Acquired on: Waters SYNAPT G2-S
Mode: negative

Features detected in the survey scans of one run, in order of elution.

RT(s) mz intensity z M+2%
384 391.207 2.0e2 - -
384 196.984 2.0e2 - -
385 430.837 5.3e2 - -
385 300.902 5.1e2 - -
385 360.239 3.6e2 - -
385 460.873 3.4e2 - -
385 136.937 3.1e2 - -
385 243.947 2.5e2 - -
385 114.990 2.3e2 - -
385 790.820 2.3e2 - -
385 570.884 1.9e2 - -
385 386.939 1.4e2 - -
386 358.874 3.3e2 - -
386 213.056 3.1e2 - -
386 150.939 2.4e2 - -
386 488.895 2.0e2 - -
386 595.167 2.0e2 - -
387 162.955 2.8e2 - -
387 428.960 2.2e2 - -
387 587.854 1.6e2 - -
388 166.911 6.7e2 - -
388 722.822 2.6e2 - -
388 394.886 2.6e2 - -
388 244.917 2.1e2 - -
388 536.844 1.6e2 - -
389 256.235 5.4e2 - -
389 466.851 4.0e2 - -
389 281.248 2.8e2 - -
389 487.224 2.7e2 - -
389 344.876 2.3e2 - -
389 260.916 2.1e2 - -
390 376.906 3.5e2 - -
390 446.869 2.5e2 - -
390 388.908 1.9e2 - -
390 748.788 1.8e2 - -
391 238.870 3.9e2 - -
391 410.860 2.0e2 - -
392 379.920 2.5e2 - -
392 94.980 2.2e2 - -
392 562.897 2.1e2 - -
